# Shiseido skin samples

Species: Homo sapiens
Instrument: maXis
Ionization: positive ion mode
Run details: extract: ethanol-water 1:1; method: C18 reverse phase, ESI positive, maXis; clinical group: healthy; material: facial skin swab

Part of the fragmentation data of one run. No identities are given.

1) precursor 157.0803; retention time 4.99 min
**BIG PEAKS (>30%)** 106.963; 115.968; 157.084
**MID-SIZE PEAKS (10-30%)** 102.969; 133.975; 142.985

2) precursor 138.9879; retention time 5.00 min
**BIG PEAKS (>30%)** 84.957; 102.969; 120.980

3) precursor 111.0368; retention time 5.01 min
**BIG PEAKS (>30%)** 88.025; 90.525; 99.532
**MID-SIZE PEAKS (10-30%)** 79.016; 98.512; 100.030; 108.536
**SMALL PEAKS (<10%)** 98.424

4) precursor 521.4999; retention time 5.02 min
**BIG PEAKS (>30%)** 133.089; 147.107; 191.127; 203.775; 243.122; 310.918; 396.837; 420.759; 498.488; 499.000; 507.496; 508.006; 519.328
**MID-SIZE PEAKS (10-30%)** 189.107; 286.103; 424.236; 434.854; 477.292; 489.501; 493.933; 509.999; 518.994

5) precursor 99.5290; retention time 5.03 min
**BIG PEAKS (>30%)** 88.016; 88.075; 96.008

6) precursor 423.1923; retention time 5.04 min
**BIG PEAKS (>30%)** 133.090; 147.035; 183.104; 219.077; 219.136; 239.166; 247.089; 254.178; 259.072; 320.892; 340.806; 344.064; 361.899; 369.876; 404.851; 421.249; 421.323
**MID-SIZE PEAKS (10-30%)** 103.069; 170.117; 357.097; 368.864; 406.853

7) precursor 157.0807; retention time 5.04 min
**BIG PEAKS (>30%)** 157.083
**MID-SIZE PEAKS (10-30%)** 115.967

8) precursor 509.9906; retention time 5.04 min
**BIG PEAKS (>30%)** 89.058; 103.075; 117.092; 133.085; 177.112; 498.493
**MID-SIZE PEAKS (10-30%)** 155.079; 161.114; 163.040; 202.115; 221.138; 235.155; 253.145; 345.190; 359.203; 375.198; 462.296; 465.272; 491.292; 504.265; 507.510; 508.000

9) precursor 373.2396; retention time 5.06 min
**BIG PEAKS (>30%)** 313.208
**MID-SIZE PEAKS (10-30%)** 314.220; 331.213; 373.242
**SMALL PEAKS (<10%)** 196.101; 239.067; 245.151; 245.844; 267.113; 272.889; 312.240; 314.056; 314.263; 320.875; 336.876; 350.997; 354.897

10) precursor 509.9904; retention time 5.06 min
**BIG PEAKS (>30%)** 89.061; 103.077; 117.089; 133.086; 147.104; 161.118; 177.113; 182.089; 191.128; 221.140; 223.123; 233.077; 249.166; 253.160; 270.151; 292.146; 367.790; 447.260; 498.490; 507.504; 507.928; 508.007

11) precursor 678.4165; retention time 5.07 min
**BIG PEAKS (>30%)** 103.073; 104.077; 117.089; 118.095; 131.112; 133.081; 147.101; 161.119; 175.145; 232.161; 263.069; 279.175; 334.209; 347.930; 376.263; 441.734; 451.767; 604.381; 676.367; 676.409; 676.883
**MID-SIZE PEAKS (10-30%)** 295.200

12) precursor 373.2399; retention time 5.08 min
**BIG PEAKS (>30%)** 313.213
**MID-SIZE PEAKS (10-30%)** 314.232; 325.107
**SMALL PEAKS (<10%)** 221.157; 234.896; 263.007; 266.861; 279.133; 283.097; 283.849; 283.927; 291.126; 309.908; 313.168; 316.864; 319.223; 331.850; 335.211; 343.136; 351.160; 352.171; 371.206

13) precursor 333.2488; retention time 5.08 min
**BIG PEAKS (>30%)** 149.130; 153.107; 215.181; 255.210; 273.225; 331.206; 333.254
**MID-SIZE PEAKS (10-30%)** 145.098; 191.140; 200.148; 212.864; 214.169; 216.924; 235.082; 245.194; 249.094; 260.963; 274.223; 290.226; 295.305; 301.909; 313.310

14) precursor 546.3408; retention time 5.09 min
**BIG PEAKS (>30%)** 89.060; 103.076; 117.091; 147.103; 463.242
**MID-SIZE PEAKS (10-30%)** 105.055; 166.946; 177.111; 219.057; 227.125; 247.096; 254.811; 309.023; 361.363; 452.976; 457.851; 473.362; 508.836; 509.312; 530.976; 544.287; 546.347

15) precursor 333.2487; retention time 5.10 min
**BIG PEAKS (>30%)** 81.070; 135.116; 153.107; 190.044; 199.146; 255.208; 273.224; 274.227; 280.879; 290.249; 333.251
**MID-SIZE PEAKS (10-30%)** 110.095; 129.100; 131.091; 146.106; 149.134; 214.169; 228.127; 256.215; 299.219; 313.199; 315.248

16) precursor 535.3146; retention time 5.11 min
**BIG PEAKS (>30%)** 147.097; 179.103; 193.118; 197.097; 208.151; 209.126; 283.169; 349.268; 351.212; 358.158; 388.222; 395.416; 404.431; 430.899; 445.277; 455.765; 468.255; 469.217; 493.018; 507.044; 533.301; 533.360

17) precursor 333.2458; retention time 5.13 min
**BIG PEAKS (>30%)** 95.081; 110.096; 153.098; 199.146; 229.192; 255.208; 273.220; 274.220; 279.038; 290.244; 308.903
**MID-SIZE PEAKS (10-30%)** 81.068; 93.072; 121.101; 135.118; 145.046; 149.128; 165.098; 167.112; 233.091; 301.908; 316.243

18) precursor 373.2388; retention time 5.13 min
**BIG PEAKS (>30%)** 313.211
**MID-SIZE PEAKS (10-30%)** 314.218; 373.244
**SMALL PEAKS (<10%)** 133.088; 147.044; 161.062; 171.024; 195.097; 281.252; 295.076; 313.753; 315.238; 319.149; 331.934; 338.884; 352.866; 370.873; 371.205

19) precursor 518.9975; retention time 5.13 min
**BIG PEAKS (>30%)** 267.108; 276.091; 399.700; 453.946; 498.486; 507.502; 507.999; 508.499; 516.502; 517.291
**MID-SIZE PEAKS (10-30%)** 90.055; 147.103; 248.939; 383.220; 391.132; 395.487; 419.488; 425.988; 427.854; 433.946; 446.856; 480.484

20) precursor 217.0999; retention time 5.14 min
**BIG PEAKS (>30%)** 157.082; 158.088; 183.103; 200.028

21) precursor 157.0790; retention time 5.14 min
**BIG PEAKS (>30%)** 157.080
**MID-SIZE PEAKS (10-30%)** 102.972; 142.985; 145.486

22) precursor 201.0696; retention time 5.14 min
**BIG PEAKS (>30%)** 201.072
**MID-SIZE PEAKS (10-30%)** 112.120; 114.934; 163.126; 198.039
**SMALL PEAKS (<10%)** 183.979

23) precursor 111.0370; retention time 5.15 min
**BIG PEAKS (>30%)** 78.999; 88.022; 97.026; 100.031
**MID-SIZE PEAKS (10-30%)** 99.863

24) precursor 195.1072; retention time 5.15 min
**BIG PEAKS (>30%)** 89.063; 94.064; 98.988; 116.999; 149.012; 158.965; 167.066; 173.998; 174.096; 176.967; 185.046
**MID-SIZE PEAKS (10-30%)** 140.958; 153.015; 177.978

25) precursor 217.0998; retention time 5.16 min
**BIG PEAKS (>30%)** 217.102
**MID-SIZE PEAKS (10-30%)** 174.105
**SMALL PEAKS (<10%)** 146.845; 153.091; 170.901; 185.064; 189.159; 197.984

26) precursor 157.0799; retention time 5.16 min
**BIG PEAKS (>30%)** 157.083
**MID-SIZE PEAKS (10-30%)** 133.978
**SMALL PEAKS (<10%)** 95.084

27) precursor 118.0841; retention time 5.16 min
**BIG PEAKS (>30%)** 118.085
**MID-SIZE PEAKS (10-30%)** 99.063; 100.020

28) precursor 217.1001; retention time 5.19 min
**BIG PEAKS (>30%)** 217.102
**SMALL PEAKS (<10%)** 195.060

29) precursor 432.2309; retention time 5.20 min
**BIG PEAKS (>30%)** 107.086; 119.084; 135.079; 415.211
**MID-SIZE PEAKS (10-30%)** 120.087; 281.138; 300.116; 367.150; 416.219
**SMALL PEAKS (<10%)** 147.039; 179.095; 205.066; 233.076; 281.169; 297.841; 327.286; 333.382; 358.733; 377.828; 379.352; 387.207; 417.216

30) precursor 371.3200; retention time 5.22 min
**BIG PEAKS (>30%)** 268.262
**MID-SIZE PEAKS (10-30%)** 269.266; 371.326

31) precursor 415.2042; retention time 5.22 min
**BIG PEAKS (>30%)** 119.085; 270.145; 324.263; 348.853; 379.368; 415.207
**MID-SIZE PEAKS (10-30%)** 109.098; 171.115; 253.105; 307.151; 320.820; 328.106; 333.874; 370.872; 371.215; 390.879; 398.866; 406.361; 407.377; 413.251; 413.265; 413.306

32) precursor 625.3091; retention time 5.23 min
**BIG PEAKS (>30%)** 625.313
**MID-SIZE PEAKS (10-30%)** 103.073; 117.089; 145.031; 147.099; 158.092; 176.137; 177.104; 249.057; 261.095; 271.144; 304.176; 369.247; 417.845; 464.246; 496.155; 527.840; 530.945; 556.908; 563.337; 610.979; 622.023

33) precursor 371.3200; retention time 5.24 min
**BIG PEAKS (>30%)** 268.262
**MID-SIZE PEAKS (10-30%)** 269.265; 371.325

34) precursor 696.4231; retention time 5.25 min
**BIG PEAKS (>30%)** 696.425
**MID-SIZE PEAKS (10-30%)** 694.439
**SMALL PEAKS (<10%)** 87.081; 90.063; 117.087; 147.100; 161.116; 173.108; 210.081; 329.190; 355.232; 399.254; 405.848; 461.267; 481.284; 525.333; 633.371; 635.535; 636.432; 640.141; 641.123; 693.936

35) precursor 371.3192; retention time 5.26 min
**BIG PEAKS (>30%)** 268.262
**MID-SIZE PEAKS (10-30%)** 269.268
**SMALL PEAKS (<10%)** 94.078; 129.084; 189.108; 253.168; 261.165; 276.106; 282.847; 314.844; 352.181; 353.197; 354.201; 362.175; 369.261

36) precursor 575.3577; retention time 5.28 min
**BIG PEAKS (>30%)** 89.059; 103.077; 117.088; 147.101; 260.155; 491.048; 500.959
**MID-SIZE PEAKS (10-30%)** 161.124; 179.124; 183.099; 272.880; 280.901; 289.681; 320.873; 355.827; 359.159; 359.921; 373.218; 389.841; 395.831; 536.756; 573.327

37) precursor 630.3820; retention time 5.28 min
**BIG PEAKS (>30%)** 630.383
**MID-SIZE PEAKS (10-30%)** 628.407
**SMALL PEAKS (<10%)** 99.041; 103.077; 124.078; 175.133; 179.122; 213.111; 244.125; 275.173; 319.205; 367.224; 370.224; 417.382; 417.847; 429.339; 497.542; 518.305; 525.797; 609.084; 627.924; 628.362

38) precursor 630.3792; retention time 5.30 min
**BIG PEAKS (>30%)** 630.385
**MID-SIZE PEAKS (10-30%)** 103.073; 117.091; 131.115; 176.136; 237.167; 328.175; 371.839; 405.236; 450.671; 456.818; 503.806; 505.308; 553.340; 591.559; 621.372; 627.373; 627.910; 628.369; 628.412
**SMALL PEAKS (<10%)** 272.864; 456.004

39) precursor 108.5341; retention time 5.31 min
**BIG PEAKS (>30%)** 87.005; 90.524; 97.025; 97.515; 98.512; 99.531; 108.536
**MID-SIZE PEAKS (10-30%)** 98.360; 106.520

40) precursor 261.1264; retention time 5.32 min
**BIG PEAKS (>30%)** 175.935; 191.881
**MID-SIZE PEAKS (10-30%)** 189.042; 213.134; 259.278
**SMALL PEAKS (<10%)** 212.918

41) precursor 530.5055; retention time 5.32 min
**BIG PEAKS (>30%)** 89.060; 95.014; 103.078; 117.093; 133.088; 147.106; 156.091; 168.062; 175.145; 201.128; 216.129; 223.163; 277.156; 282.167; 294.264; 295.108; 343.208; 348.206; 415.985; 430.248; 498.490; 507.992

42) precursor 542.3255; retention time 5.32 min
**BIG PEAKS (>30%)** 89.062; 103.073; 507.496; 539.842; 542.331
**MID-SIZE PEAKS (10-30%)** 133.086; 189.105; 205.140; 280.094; 368.202; 395.478; 399.403; 399.856; 435.005; 448.251; 498.990; 503.971; 507.992; 519.508; 520.456; 521.337; 539.344

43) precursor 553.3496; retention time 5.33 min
**BIG PEAKS (>30%)** 80.054; 83.046; 103.074; 115.961; 117.094; 133.085; 177.111; 178.117; 275.189; 279.176; 292.898; 388.373; 412.785; 428.405; 428.858; 446.360; 450.275; 451.855; 457.301; 470.794; 487.058; 535.309

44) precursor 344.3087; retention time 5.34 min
**BIG PEAKS (>30%)** 308.294; 309.296; 326.300
**MID-SIZE PEAKS (10-30%)** 81.070; 109.099; 159.123; 181.160; 193.088; 278.286; 280.307; 281.178; 288.265; 290.903; 305.143; 308.339; 310.305; 323.878; 325.255; 327.197; 328.926; 338.898; 344.312

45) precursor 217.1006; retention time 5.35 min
**BIG PEAKS (>30%)** 217.103
**MID-SIZE PEAKS (10-30%)** 180.941; 193.030
**SMALL PEAKS (<10%)** 74.998; 174.972

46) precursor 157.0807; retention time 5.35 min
**BIG PEAKS (>30%)** 157.081
**MID-SIZE PEAKS (10-30%)** 129.977; 138.994
**SMALL PEAKS (<10%)** 90.973; 120.982; 133.975

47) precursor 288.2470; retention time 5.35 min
**BIG PEAKS (>30%)** 168.140; 202.106; 210.902; 226.216; 227.216
**MID-SIZE PEAKS (10-30%)** 90.978; 106.083; 208.028; 230.929; 240.913; 241.920; 242.236; 249.007; 264.915; 269.921; 271.228

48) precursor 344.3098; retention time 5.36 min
**BIG PEAKS (>30%)** 308.292
**MID-SIZE PEAKS (10-30%)** 278.282; 306.276; 309.297; 326.310; 342.381
**SMALL PEAKS (<10%)** 97.097; 121.104; 189.130; 194.906; 208.138; 213.879; 243.879; 254.875; 276.267; 290.284; 294.089; 312.720; 314.007; 326.917; 333.050; 342.229

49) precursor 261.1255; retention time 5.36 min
**BIG PEAKS (>30%)** 261.130
**MID-SIZE PEAKS (10-30%)** 95.083; 226.158; 230.930
**SMALL PEAKS (<10%)** 99.080; 130.961; 191.003; 192.939; 204.916; 207.050; 212.922

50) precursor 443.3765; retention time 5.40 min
**BIG PEAKS (>30%)** 103.075; 117.088; 133.099; 191.130; 191.174; 212.931; 238.928; 246.076; 259.894; 265.193; 271.922; 274.192; 288.867; 322.270; 341.322; 372.884; 376.121; 403.243; 411.358; 425.030; 434.256; 441.213

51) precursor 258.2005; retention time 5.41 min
**BIG PEAKS (>30%)** 76.038; 183.173
**MID-SIZE PEAKS (10-30%)** 85.105; 95.085; 165.163
**SMALL PEAKS (<10%)** 77.041; 94.050; 99.120; 109.103; 123.114; 184.174; 201.178; 206.088; 238.979; 240.074; 240.188; 241.101; 241.201; 246.909

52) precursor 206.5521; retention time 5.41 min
**BIG PEAKS (>30%)** 105.031; 179.003; 196.056
**MID-SIZE PEAKS (10-30%)** 105.053; 147.038; 165.158; 187.036; 187.152; 189.003

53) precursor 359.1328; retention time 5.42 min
**BIG PEAKS (>30%)** 190.951; 341.130
**MID-SIZE PEAKS (10-30%)** 179.086; 323.127
**SMALL PEAKS (<10%)** 95.090; 136.921; 154.930; 192.949; 208.975; 228.868; 245.867; 258.187; 261.172; 279.045; 293.216; 306.123; 332.175; 333.360; 341.187; 341.246; 341.276; 343.165

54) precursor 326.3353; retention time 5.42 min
**BIG PEAKS (>30%)** 98.998; 241.070; 285.277; 308.916; 315.151
**SMALL PEAKS (<10%)** 122.126

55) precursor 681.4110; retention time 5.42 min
**BIG PEAKS (>30%)** 681.421
**MID-SIZE PEAKS (10-30%)** 103.078; 679.474
**SMALL PEAKS (<10%)** 117.087; 137.075; 152.058; 177.110; 193.137; 231.131; 273.123; 290.823; 327.857; 362.221; 417.830; 457.281; 519.299; 545.290; 600.381; 675.053; 678.415; 678.947; 679.388

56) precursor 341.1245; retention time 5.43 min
**BIG PEAKS (>30%)** 183.183; 190.952; 305.114; 323.114
**MID-SIZE PEAKS (10-30%)** 136.922; 154.932; 191.161; 208.958; 210.883; 223.123; 228.274; 249.126; 289.131; 300.974; 325.104; 339.296
**SMALL PEAKS (<10%)** 102.052; 320.836

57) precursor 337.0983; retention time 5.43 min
**BIG PEAKS (>30%)** 337.101
**MID-SIZE PEAKS (10-30%)** 173.929; 253.074; 265.171; 288.183; 321.375; 326.924
**SMALL PEAKS (<10%)** 256.309; 318.157; 319.283; 328.842; 335.165; 335.216

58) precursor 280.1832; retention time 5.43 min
**BIG PEAKS (>30%)** 133.061; 174.142; 191.047; 236.113; 243.210; 278.144

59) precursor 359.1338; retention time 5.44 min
**BIG PEAKS (>30%)** 341.130; 359.139
**MID-SIZE PEAKS (10-30%)** 136.923; 154.933; 190.952; 342.127
**SMALL PEAKS (<10%)** 85.101; 151.096; 172.944; 192.954; 208.968; 208.995; 245.087; 271.928; 291.907; 305.111; 310.898; 323.120; 341.208; 343.138; 350.090; 357.134

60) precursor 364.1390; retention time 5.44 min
**BIG PEAKS (>30%)** 154.929; 190.953; 341.127; 359.137
**MID-SIZE PEAKS (10-30%)** 142.925; 188.961; 189.045; 197.976; 208.845; 208.952; 243.190; 284.190; 308.860; 323.121; 323.152; 324.105; 326.870; 334.170; 342.122; 359.099; 360.140; 361.125
